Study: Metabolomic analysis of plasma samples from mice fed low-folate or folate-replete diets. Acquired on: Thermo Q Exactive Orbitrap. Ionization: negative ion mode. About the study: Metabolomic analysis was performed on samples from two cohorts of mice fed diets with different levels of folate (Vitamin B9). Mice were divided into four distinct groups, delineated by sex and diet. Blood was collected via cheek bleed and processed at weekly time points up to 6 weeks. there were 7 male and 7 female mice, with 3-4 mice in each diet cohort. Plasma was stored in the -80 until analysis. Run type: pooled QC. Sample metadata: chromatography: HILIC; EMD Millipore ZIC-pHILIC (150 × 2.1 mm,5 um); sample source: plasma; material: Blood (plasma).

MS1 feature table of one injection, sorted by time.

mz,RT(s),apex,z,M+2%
241.977,147,4.4e4,-,-
173.991,148,2.8e5,-,-
151.040,148,2.5e5,1,-
469.129,148,4.1e4,-,-
136.017,149,8.5e4,-,-
188.003,149,7.8e4,-,-
137.025,151,2.9e5,-,-
187.062,152,9.6e4,-,-
167.083,152,4.6e4,-,-
227.998,153,1.1e5,-,-
92.022,153,6.6e4,-,-
74.991,154,1.3e5,-,-
165.056,155,3.4e5,-,-
171.013,155,2.7e5,-,-
180.034,155,8.7e4,-,-
253.051,155,8.2e4,-,-
147.045,155,5.5e4,-,-
93.001,155,4.3e4,-,-
93.019,155,4.2e4,-,-
212.003,156,5.6e4,-,-
125.061,156,4.1e4,-,-
113.061,156,4.0e4,-,-
167.002,156,3.6e4,-,-
395.993,158,3.6e4,-,-
321.045,159,7.1e4,-,-
167.837,159,5.2e4,-,-
90.954,159,5.1e4,-,-
202.018,160,1.9e5,-,-
159.086,160,4.2e4,-,-
128.085,160,3.9e4,-,-
245.103,160,3.8e4,-,-
74.025,161,8.0e4,-,-
203.083,161,4.6e4,-,-
402.103,161,3.8e4,-,-
366.033,162,1.6e5,1,-
220.065,162,5.7e4,-,-
272.884,162,4.2e4,-,-
98.025,164,1.6e5,-,-
181.992,164,1.1e5,-,-
213.044,164,1.0e5,-,-
248.006,164,9.4e4,-,-
148.041,164,5.5e4,-,-
241.120,165,5.8e4,-,-
173.987,166,2.6e5,-,-
112.041,166,1.2e5,-,-
169.834,166,6.2e4,-,-
156.031,167,4.4e5,-,-
143.035,167,2.0e5,-,-
376.038,167,9.3e4,-,-
273.065,167,4.0e4,-,-
183.078,169,3.8e4,-,-
143.072,171,8.9e4,-,-
226.018,171,5.3e4,-,-
173.072,171,4.9e4,-,-
125.900,172,1.9e5,-,-
98.956,172,1.1e5,-,-
204.982,172,4.1e4,-,-
109.029,173,1.7e5,-,-
178.966,173,6.4e4,-,-
233.103,174,4.8e4,-,-
194.050,177,7.3e4,-,-
167.035,177,5.7e4,-,-
192.050,177,3.8e4,-,-
279.996,178,4.3e5,1,10
249.088,178,9.9e4,-,-
215.998,178,7.7e4,-,-
429.177,178,6.8e4,-,-
400.198,178,4.7e4,-,-
341.125,178,4.6e4,-,-
214.085,178,4.0e4,-,-
398.102,179,2.2e5,1,-
98.949,179,1.3e5,-,-
183.034,179,6.8e4,-,-
133.087,179,5.4e4,-,-
337.039,180,1.3e5,1,-
156.067,180,1.3e5,-,-
100.946,180,4.5e4,-,-
328.123,180,4.1e4,-,-
216.124,181,3.8e5,1,-
121.041,181,2.2e5,-,-
201.114,181,1.3e5,-,-
188.093,181,1.2e5,-,-
134.061,181,8.1e4,-,-
241.083,181,6.4e4,-,-
352.017,181,5.5e4,-,-
238.969,183,1.7e5,-,-
149.028,183,5.4e4,-,-
275.096,183,5.3e4,-,-
275.104,183,4.2e4,-,-
148.044,183,4.0e4,-,-
417.120,184,2.3e5,-,-
428.113,184,1.9e5,-,-
244.029,184,1.7e5,-,-
214.109,184,9.0e4,-,-
400.099,184,6.8e4,-,-
249.008,184,5.3e4,-,-
188.036,185,2.5e5,1,-
246.135,185,1.0e5,-,-
301.112,185,4.8e4,-,-
198.069,185,4.3e4,-,-
144.046,186,1.7e5,-,-
430.109,186,6.1e4,-,-
192.982,187,1.2e5,-,-
418.123,187,4.9e4,-,-
429.116,187,4.4e4,-,-
186.105,187,3.8e4,-,-
138.020,189,1.9e5,-,-
162.903,189,6.1e4,-,-
156.997,189,5.9e4,-,-
319.141,189,5.2e4,-,-
263.060,190,1.7e5,1,-
321.148,190,1.2e5,1,-
186.111,190,7.3e4,-,-
342.114,190,3.6e4,-,-
419.059,191,7.2e4,-,-
241.181,191,3.7e4,-,-
151.052,192,2.1e5,-,-
146.061,192,4.9e4,-,-
218.046,193,1.6e5,-,-
253.145,193,8.2e4,-,-
156.046,193,7.1e4,-,-
124.041,193,4.6e4,-,-
208.096,194,1.1e5,-,-
260.151,194,1.1e5,-,-
259.046,194,9.1e4,-,-
447.094,194,6.1e4,-,-
201.077,194,5.5e4,-,-
195.034,194,3.7e4,-,-
131.035,197,5.5e4,-,-
327.073,198,1.3e5,-,-
188.072,198,7.9e4,-,-
113.036,198,4.7e4,-,-
176.039,199,3.0e5,1,-
360.080,199,1.0e5,-,-
227.104,199,6.7e4,-,-
186.078,199,5.6e4,-,-
188.057,199,4.2e4,-,-
367.162,199,3.9e4,-,-
99.009,200,1.4e5,-,-
229.039,200,8.3e4,-,-
125.097,200,7.9e4,-,-
291.091,200,3.8e4,-,-
204.982,202,3.2e5,-,-
101.024,202,8.2e4,-,-
152.987,202,4.2e4,-,-
341.064,203,4.0e4,-,-
144.067,204,3.0e5,1,-
251.114,204,3.9e4,-,-
376.017,205,3.4e5,1,-
227.998,205,1.4e5,-,-
174.056,205,9.6e4,-,-
224.033,205,6.0e4,-,-
453.994,205,5.0e4,-,-
445.079,205,4.2e4,-,-
400.210,205,3.6e4,-,-
277.120,206,4.5e4,-,-
126.056,206,4.3e4,-,-
413.140,208,6.6e4,-,-
96.960,208,6.4e4,-,-
158.119,209,8.1e4,-,-
376.935,209,4.9e4,-,-
102.056,209,4.8e4,-,-
298.957,209,3.8e4,-,-
297.918,209,3.6e4,-,-
132.067,210,4.9e4,-,-
104.072,211,1.3e5,-,-
261.088,211,7.5e4,-,-
125.025,212,7.0e4,-,-
145.051,212,5.5e4,-,-
139.007,214,3.8e5,-,-
231.078,214,1.5e5,-,-
139.077,214,9.1e4,-,-
284.089,214,7.7e4,-,-
387.070,214,6.7e4,-,-
430.127,214,5.8e4,-,-
401.157,215,9.8e4,-,-
251.104,215,5.1e4,-,-
152.047,215,4.4e4,-,-
319.132,215,4.2e4,-,-
343.163,216,6.7e4,-,-
202.109,217,3.0e5,1,-
227.068,217,5.7e4,-,-
282.984,217,5.3e4,-,-
237.092,217,4.6e4,-,-
111.020,218,4.2e5,1,-
180.034,218,2.4e5,-,-
411.124,218,5.8e4,-,-
411.091,218,4.3e4,-,-
220.977,218,4.2e4,-,-
138.039,218,3.9e4,-,-
165.056,220,1.2e5,-,-
193.062,220,8.7e4,-,-
255.089,220,8.2e4,-,-
173.046,220,7.6e4,-,-
85.030,222,1.4e5,-,-
264.001,222,8.1e4,-,-
145.026,222,3.9e4,-,-
93.046,222,3.6e4,-,-
335.136,223,9.0e4,-,-
233.013,223,7.7e4,-,-
169.018,225,2.4e5,-,-
147.067,225,1.5e5,-,-
218.997,225,8.0e4,-,-
243.135,225,4.8e4,-,-
203.998,226,1.8e5,-,-
203.002,226,1.5e5,-,-
429.081,226,5.2e4,-,-
177.023,227,9.8e4,-,-
283.083,227,7.8e4,-,-
227.998,228,3.9e5,1,5
229.120,228,1.1e5,-,-
133.992,228,5.2e4,-,-
275.936,228,3.6e4,-,-
292.892,229,4.3e4,-,-
262.048,231,7.3e4,-,-
159.067,231,3.9e4,-,-
346.064,233,3.7e4,-,-
298.914,234,1.3e5,-,-
232.119,234,8.2e4,-,-
378.033,234,4.7e4,-,-
202.018,235,8.7e4,-,-
200.003,237,5.2e4,-,-
252.088,238,7.4e4,-,-
135.945,240,1.1e5,-,-
226.049,240,6.1e4,-,-
194.080,240,5.6e4,-,-
186.056,240,3.9e4,-,-
125.900,241,1.6e5,-,-
251.079,241,8.3e4,-,-
215.010,241,3.7e4,-,-
158.061,242,6.9e4,-,-
137.941,242,4.6e4,-,-
291.960,242,4.4e4,-,-
493.913,242,4.1e4,-,-
442.130,242,3.9e4,-,-
233.985,244,3.3e5,1,-
132.045,244,2.2e5,-,-
507.952,244,1.2e5,1,-
462.968,244,1.2e5,1,19
273.977,244,8.1e4,-,-
489.942,244,7.1e4,-,-
425.013,244,6.6e4,-,-
486.934,244,6.6e4,-,-
249.959,244,6.2e4,-,-
131.038,244,5.3e4,-,-
81.046,244,4.9e4,-,-
559.120,244,3.7e4,-,-
423.091,245,2.0e5,1,-
463.946,245,2.0e5,1,24
440.873,245,6.0e4,-,-
483.066,245,5.3e4,-,-
658.084,245,4.6e4,-,-
116.051,245,4.0e4,-,-
613.222,245,3.6e4,-,-
211.992,246,3.6e5,-,-
211.922,246,1.3e5,-,-
385.968,246,1.1e5,-,-
309.901,246,4.6e4,-,-
311.899,246,3.9e4,-,-
123.057,247,1.2e5,-,-
212.082,247,9.5e4,-,-
136.992,247,8.9e4,-,-
349.003,247,8.1e4,1,-
212.020,247,6.9e4,-,-
414.027,247,5.5e4,-,-
401.047,247,5.1e4,-,-
106.043,248,4.3e4,-,-
107.050,250,2.0e5,1,-
220.061,250,4.1e4,-,-
115.040,251,3.2e5,-,-
165.056,251,2.4e5,1,-
201.018,251,5.7e4,-,-
379.910,251,3.7e4,-,-
180.067,251,3.7e4,-,-
195.114,253,7.0e4,-,-
430.979,253,4.3e4,-,-
164.987,254,5.5e4,-,-
390.123,254,5.4e4,-,-
259.130,254,3.9e4,-,-
353.001,255,1.5e5,1,-
235.841,255,5.0e4,-,-
260.918,255,4.1e4,-,-
280.903,257,9.2e4,-,-
111.009,257,4.3e4,-,-
396.043,257,4.3e4,-,-
225.088,257,4.0e4,-,-
178.881,258,2.7e5,-,-
180.879,258,1.1e5,-,-
333.008,258,6.8e4,-,-
207.088,258,5.4e4,-,-
96.985,258,4.3e4,-,-
153.020,259,4.1e4,-,-
188.093,260,1.5e5,-,-
158.083,260,6.2e4,-,-
75.009,260,5.5e4,-,-
197.958,261,6.2e4,-,-
112.041,263,2.2e5,-,-
200.003,263,1.4e5,-,-
163.040,263,5.9e4,-,-
242.962,263,3.6e4,-,-
258.921,264,3.3e5,-,-
387.142,264,9.0e4,-,-
144.046,264,4.0e4,-,-
214.018,265,4.2e5,1,4
131.072,266,8.9e4,-,-
220.937,266,8.6e4,-,-
151.007,266,5.8e4,-,-
358.881,267,7.3e4,-,-
303.073,267,5.0e4,-,-
380.906,267,4.9e4,-,-
197.155,267,3.6e4,-,-
87.006,269,3.7e4,-,-
86.025,270,4.7e4,-,-
200.093,271,8.2e4,-,-
223.076,271,6.0e4,-,-
400.055,272,1.5e5,-,-
338.136,272,4.1e4,-,-
113.025,273,4.2e4,-,-
240.086,273,4.1e4,-,-
399.059,273,4.0e4,-,-
215.104,275,2.4e5,1,-
185.013,276,1.1e5,-,-
322.078,276,6.0e4,-,-
227.129,276,4.3e4,-,-
202.073,277,1.0e5,-,-
256.156,277,1.0e5,1,-
195.034,277,6.8e4,-,-
174.078,278,4.2e5,1,-
348.043,278,3.4e5,1,6
371.144,278,8.0e4,-,-
99.009,278,5.1e4,-,-
276.932,279,1.5e5,-,-
385.166,279,5.9e4,-,-
219.088,279,4.9e4,-,-
150.017,279,4.3e4,-,-
115.071,281,4.6e5,-,-
293.116,281,6.0e4,-,-
155.002,282,7.8e4,-,-
164.058,282,5.4e4,-,-
73.030,283,1.2e5,-,-
129.020,287,9.2e4,-,-
392.069,287,8.7e4,-,-
221.031,287,7.6e4,-,-
114.020,287,6.5e4,-,-
117.019,288,1.2e5,-,-
110.036,288,5.1e4,-,-
139.007,289,4.0e5,-,-
222.992,289,2.1e5,-,-
160.062,289,9.9e4,-,-
174.056,289,7.3e4,-,-
189.004,289,4.3e4,-,-
334.027,290,4.2e4,-,-
235.073,290,3.7e4,-,-
218.997,293,2.3e5,-,-
147.067,294,1.4e5,-,-
336.131,294,4.5e4,-,-
164.003,294,3.9e4,-,-
147.045,295,4.0e5,-,-
117.056,296,5.8e4,-,-
279.039,297,7.9e4,-,-
424.018,297,4.5e4,-,-
221.006,297,3.8e4,-,-
495.118,298,4.1e4,-,-
159.067,298,3.8e4,-,-
425.014,300,1.4e5,1,-
265.044,300,1.0e5,-,-
502.991,300,4.4e4,-,-
327.024,301,3.7e5,1,32
84.951,301,2.4e5,-,-
418.169,301,2.4e5,1,-
361.161,301,1.8e5,-,-
410.088,301,1.1e5,-,-
306.058,301,6.8e4,-,-
88.040,301,4.9e4,-,-
188.987,301,4.4e4,-,-
416.015,301,4.3e4,-,-
348.065,302,2.4e5,1,-
156.076,302,2.1e5,-,-
351.133,302,2.0e5,1,-
454.151,302,4.7e4,-,-
144.067,302,3.8e4,-,-
130.051,303,1.4e5,-,-
164.066,303,9.6e4,-,-
329.040,303,4.7e4,-,-
385.188,303,3.8e4,-,-
411.161,303,3.8e4,-,-
167.018,303,3.6e4,-,-
173.096,304,4.3e5,-,-
164.065,304,9.2e4,-,-
411.124,304,7.4e4,-,-
214.092,304,4.7e4,-,-
353.116,304,3.9e4,-,-
417.961,304,3.7e4,-,-
425.121,306,1.7e5,-,-
163.040,306,1.5e5,-,-
204.064,306,1.1e5,-,-
174.041,306,7.6e4,-,-
427.030,306,5.2e4,-,-
164.063,306,4.6e4,-,-
203.033,306,4.5e4,-,-
